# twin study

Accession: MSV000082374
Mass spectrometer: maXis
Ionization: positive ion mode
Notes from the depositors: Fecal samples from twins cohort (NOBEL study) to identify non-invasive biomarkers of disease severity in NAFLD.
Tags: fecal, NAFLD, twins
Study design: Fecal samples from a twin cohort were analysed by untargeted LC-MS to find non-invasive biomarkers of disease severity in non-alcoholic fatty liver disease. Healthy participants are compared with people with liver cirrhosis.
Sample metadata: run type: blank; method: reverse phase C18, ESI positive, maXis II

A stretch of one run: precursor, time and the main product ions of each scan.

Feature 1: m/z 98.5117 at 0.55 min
major [over 50%]	87.0034, 96.0084
moderate [15 to 50%]	97.0074
minor [up to 15%]	87.0926, 89.9626, 90.9455

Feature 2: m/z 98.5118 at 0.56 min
major [over 50%]	87.0041, 96.0090
moderate [15 to 50%]	97.0095
minor [up to 15%]	86.0095, 86.9750, 90.9481, 91.1040, 95.0144

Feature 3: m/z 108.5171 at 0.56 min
major [over 50%]	87.0028, 96.0090
moderate [15 to 50%]	81.0315, 86.0062, 95.0109, 95.0301
minor [up to 15%]	89.9341, 90.9456, 98.0145, 99.9474, 104.9879, 105.0126

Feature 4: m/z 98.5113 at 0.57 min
major [over 50%]	87.0045, 96.0085
minor [up to 15%]	78.0013, 86.0079, 88.0053, 90.9551, 94.0282, 95.0102, 95.9691, 97.0091

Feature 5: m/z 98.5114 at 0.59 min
major [over 50%]	96.0084
moderate [15 to 50%]	87.0037
minor [up to 15%]	86.0067, 87.0883, 88.0050, 90.9462, 96.0783, 97.0107

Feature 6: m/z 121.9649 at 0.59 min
major [over 50%]	121.9643
minor [up to 15%]	88.0215, 92.8993, 97.0284, 99.9497, 104.9114, 108.9565, 113.9622, 118.0307, 118.9588, 120.0201

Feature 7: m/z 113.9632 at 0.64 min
major [over 50%]	90.9467, 113.9638
moderate [15 to 50%]	91.0016, 91.9976, 98.9436, 100.0060, 108.9575, 111.9939
minor [up to 15%]	100.9435, 108.0100

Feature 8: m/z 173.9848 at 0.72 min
major [over 50%]	173.9857
moderate [15 to 50%]	92.9037, 132.9579, 150.0144, 151.9427, 155.9722, 167.9686, 168.9803
minor [up to 15%]	90.9013, 111.9820, 113.9652, 115.0739, 124.9824, 131.9273, 131.9729, 140.0039, 141.9854, 148.9654, 149.9619, 151.0841, 151.9734, 167.9479

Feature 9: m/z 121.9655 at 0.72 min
major [over 50%]	121.9655
minor [up to 15%]	80.0449, 81.0718, 90.9466, 95.0611, 108.9555, 111.9499, 111.9680, 113.9636

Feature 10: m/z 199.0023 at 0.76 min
major [over 50%]	148.9754, 199.0032
moderate [15 to 50%]	90.9477, 106.9808, 118.9417, 128.9487, 134.9952, 136.9526, 146.9565, 161.9691, 175.9865, 176.9753
minor [up to 15%]	88.9688, 113.0695, 149.9775, 150.9705, 152.9608, 157.9746, 159.9726, 170.9754, 176.0188, 177.9800

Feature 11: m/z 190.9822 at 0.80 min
major [over 50%]	105.9633, 121.9651, 167.9639
moderate [15 to 50%]	123.9642, 144.9820, 149.9529, 167.9383, 168.9707
minor [up to 15%]	84.9404, 98.9990, 100.9352, 123.0023, 123.1163, 144.9482, 146.9825, 147.9747, 149.1522, 150.9724, 154.9728, 155.9733, 164.0678, 166.9629

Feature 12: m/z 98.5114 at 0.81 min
major [over 50%]	87.0043, 96.0085
moderate [15 to 50%]	88.0054, 97.0069
minor [up to 15%]	86.0062, 87.0800, 90.9461, 91.9435

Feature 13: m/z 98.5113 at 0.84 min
major [over 50%]	87.0035, 96.0089
moderate [15 to 50%]	97.0109
minor [up to 15%]	78.0027, 86.0081, 87.0493, 88.0063, 90.9506, 92.9113

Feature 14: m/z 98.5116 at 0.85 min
major [over 50%]	96.0091
moderate [15 to 50%]	87.0046
minor [up to 15%]	77.9956, 88.0035, 90.9466, 97.0105

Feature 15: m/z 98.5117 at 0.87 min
major [over 50%]	87.0035, 96.0090
minor [up to 15%]	84.0709, 88.0058, 97.0100

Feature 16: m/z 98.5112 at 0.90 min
major [over 50%]	87.0028, 96.0083
minor [up to 15%]	88.0071, 90.9549, 95.0155, 97.0085

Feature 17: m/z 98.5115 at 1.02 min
major [over 50%]	87.0038, 96.0086
minor [up to 15%]	74.9374, 77.9966, 80.9414, 86.0052, 87.1098, 88.0049, 90.9471, 95.9721, 97.0088

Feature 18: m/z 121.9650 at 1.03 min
major [over 50%]	121.9650
minor [up to 15%]	81.9525, 84.9553, 85.0301, 97.0263, 103.9552, 107.0115, 107.9537, 109.0236, 110.9758, 113.9650

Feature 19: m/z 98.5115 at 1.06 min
major [over 50%]	87.0035, 96.0095
moderate [15 to 50%]	90.9477, 97.0081
minor [up to 15%]	74.9354, 86.0119, 95.0091, 95.9710

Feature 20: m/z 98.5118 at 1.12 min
major [over 50%]	96.0085
moderate [15 to 50%]	87.0045
minor [up to 15%]	86.9004, 90.9482

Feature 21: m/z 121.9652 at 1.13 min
major [over 50%]	121.9656
moderate [15 to 50%]	88.0247

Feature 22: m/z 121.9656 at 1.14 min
major [over 50%]	121.9643
moderate [15 to 50%]	99.9496
minor [up to 15%]	75.9440, 82.9377, 89.9506, 91.9445, 95.0470, 97.0067, 98.9487, 109.0226, 115.0075

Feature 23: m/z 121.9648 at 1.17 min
major [over 50%]	121.9664
moderate [15 to 50%]	113.9628, 120.0266
minor [up to 15%]	88.0241, 89.9384, 99.9515, 100.0249, 108.9569, 111.9639, 116.9724, 117.9582

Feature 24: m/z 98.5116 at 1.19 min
major [over 50%]	87.0044, 96.0079
moderate [15 to 50%]	97.0082
minor [up to 15%]	86.0067

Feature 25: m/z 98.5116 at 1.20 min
major [over 50%]	96.0098
moderate [15 to 50%]	87.0032
minor [up to 15%]	88.0051, 95.0118, 97.0054

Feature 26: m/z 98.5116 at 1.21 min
major [over 50%]	96.0090
moderate [15 to 50%]	87.0026, 97.0109
minor [up to 15%]	74.9373, 86.0077, 87.0169, 90.0229, 92.9538

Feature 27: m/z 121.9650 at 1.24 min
major [over 50%]	121.9663
moderate [15 to 50%]	118.0223
minor [up to 15%]	92.9369, 103.9549, 105.0709, 109.0266, 115.0045, 118.9640

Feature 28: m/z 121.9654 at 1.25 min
major [over 50%]	121.9655
moderate [15 to 50%]	107.0272
minor [up to 15%]	88.0231, 99.9492, 108.9563, 113.9599, 120.0089

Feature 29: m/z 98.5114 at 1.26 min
major [over 50%]	87.0039, 96.0087
moderate [15 to 50%]	97.0106
minor [up to 15%]	83.0042, 88.0225, 90.9483, 95.9834, 96.1235

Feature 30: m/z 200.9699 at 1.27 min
major [over 50%]	195.9656
moderate [15 to 50%]	150.9759, 158.9583, 176.9722, 177.9705, 178.9747, 183.1730
minor [up to 15%]	90.9475, 98.9758, 108.9560, 118.9426, 120.9527, 134.9991, 146.9572, 151.9495, 154.9604, 159.9616, 173.9807, 178.9378, 179.1134, 184.1794, 191.9939

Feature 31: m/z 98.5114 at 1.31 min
major [over 50%]	87.0031, 96.0087
minor [up to 15%]	88.0225, 97.0073

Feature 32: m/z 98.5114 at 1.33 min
major [over 50%]	96.0083
moderate [15 to 50%]	87.0044, 97.0104
minor [up to 15%]	85.0244, 89.9628, 90.9519, 95.0945, 95.9861, 96.0752, 96.0921, 96.1333

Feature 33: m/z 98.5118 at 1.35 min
major [over 50%]	87.0046, 96.0087
minor [up to 15%]	95.0122, 97.0079

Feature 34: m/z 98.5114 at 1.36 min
major [over 50%]	87.0040, 96.0089
minor [up to 15%]	87.0986

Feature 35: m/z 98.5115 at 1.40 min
major [over 50%]	87.0046, 96.0073
moderate [15 to 50%]	97.0096
minor [up to 15%]	86.0633, 88.0034, 88.0200, 90.9457

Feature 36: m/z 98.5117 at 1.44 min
major [over 50%]	96.0086
moderate [15 to 50%]	87.0040, 97.0083
minor [up to 15%]	82.9981, 88.0063

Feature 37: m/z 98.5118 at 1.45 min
major [over 50%]	87.0056, 96.0093
minor [up to 15%]	95.0127, 97.0081

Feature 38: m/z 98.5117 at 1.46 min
major [over 50%]	96.0099
moderate [15 to 50%]	87.0040, 95.0107, 97.0101
minor [up to 15%]	77.0182

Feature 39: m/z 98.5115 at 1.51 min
major [over 50%]	96.0094
moderate [15 to 50%]	87.0031
minor [up to 15%]	88.9514, 90.9451, 97.0097

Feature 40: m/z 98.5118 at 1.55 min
major [over 50%]	87.0032, 96.0085, 97.0079

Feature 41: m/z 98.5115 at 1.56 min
major [over 50%]	87.0021, 96.0092
minor [up to 15%]	77.9347, 88.0055, 97.0095

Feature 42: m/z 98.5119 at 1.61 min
major [over 50%]	87.0034, 96.0093
minor [up to 15%]	87.0808, 88.0047, 90.9504, 95.0083, 95.9583, 97.0113

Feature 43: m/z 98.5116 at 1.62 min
major [over 50%]	87.0035, 96.0082
moderate [15 to 50%]	97.0099
minor [up to 15%]	78.0040, 82.0632, 82.9949, 88.9525, 96.0538

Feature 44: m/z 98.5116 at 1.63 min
major [over 50%]	96.0092
moderate [15 to 50%]	87.0041, 97.0060
minor [up to 15%]	86.0057, 87.1081

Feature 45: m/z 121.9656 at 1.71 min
major [over 50%]	121.9666
minor [up to 15%]	80.9256, 95.0161, 97.0209, 102.9700, 109.0242, 113.9548, 113.9641, 115.9678, 116.9620

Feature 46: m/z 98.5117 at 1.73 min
major [over 50%]	96.0091
moderate [15 to 50%]	87.0043, 97.0083
minor [up to 15%]	86.9368, 90.9486

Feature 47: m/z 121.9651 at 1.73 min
major [over 50%]	121.9648
moderate [15 to 50%]	113.9648
minor [up to 15%]	79.0488, 80.9353, 96.9948, 97.0277, 97.9921, 99.9488, 100.0192, 108.9560, 109.0276, 112.0394, 119.0176

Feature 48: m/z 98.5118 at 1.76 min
major [over 50%]	96.0090
moderate [15 to 50%]	87.0054
minor [up to 15%]	86.0028, 88.0073, 91.8999, 95.0126, 96.1205, 97.0100

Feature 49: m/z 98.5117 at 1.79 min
major [over 50%]	87.0045, 96.0089
minor [up to 15%]	86.9511, 90.9475, 95.0115, 97.0074

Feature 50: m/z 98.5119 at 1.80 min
major [over 50%]	96.0091
moderate [15 to 50%]	87.0034, 97.0103
minor [up to 15%]	80.9507, 87.0644, 87.1059, 88.0042, 90.9481, 95.0124

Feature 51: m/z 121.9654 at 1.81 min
major [over 50%]	121.9663
moderate [15 to 50%]	79.0526
minor [up to 15%]	99.9499, 107.9523, 108.9989

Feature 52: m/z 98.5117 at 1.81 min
major [over 50%]	87.0035, 96.0085
minor [up to 15%]	88.0228, 88.9501, 90.9491, 94.0111, 95.0100, 97.0090

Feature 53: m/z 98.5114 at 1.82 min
major [over 50%]	87.0037, 96.0079
moderate [15 to 50%]	97.0096
minor [up to 15%]	84.0014, 87.0434, 87.0590, 90.9456

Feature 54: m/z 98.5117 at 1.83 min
major [over 50%]	96.0096
moderate [15 to 50%]	87.0026, 90.9620, 97.0096
minor [up to 15%]	90.9485

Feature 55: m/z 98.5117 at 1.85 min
major [over 50%]	87.0040, 96.0082
minor [up to 15%]	90.9420, 96.0900, 97.0095

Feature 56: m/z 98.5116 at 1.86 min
major [over 50%]	87.0026, 96.0091
minor [up to 15%]	86.0063, 88.0040, 90.9462, 97.0112

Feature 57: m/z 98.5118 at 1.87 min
major [over 50%]	87.0039, 96.0086
moderate [15 to 50%]	86.0081
minor [up to 15%]	78.0001, 78.9698, 97.0092

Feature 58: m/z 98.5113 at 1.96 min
major [over 50%]	87.0029, 96.0084
moderate [15 to 50%]	97.0106
minor [up to 15%]	81.0735, 88.0027

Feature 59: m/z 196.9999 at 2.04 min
major [over 50%]	173.9856
moderate [15 to 50%]	107.0826, 129.9927, 131.9924, 148.9844
minor [up to 15%]	99.0821, 111.9815, 132.0448, 132.9676, 150.9662, 150.9839, 152.9688, 155.9731, 158.9617, 168.9778, 172.9618, 174.1486, 174.9835, 175.9860, 191.9949

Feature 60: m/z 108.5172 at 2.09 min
major [over 50%]	87.0042, 96.0091
moderate [15 to 50%]	86.0071, 95.0087, 98.9474, 99.0103
minor [up to 15%]	77.9964, 78.9998, 81.0347, 83.0188, 88.0542, 89.9433, 92.0962, 97.0340, 99.0726, 105.0104
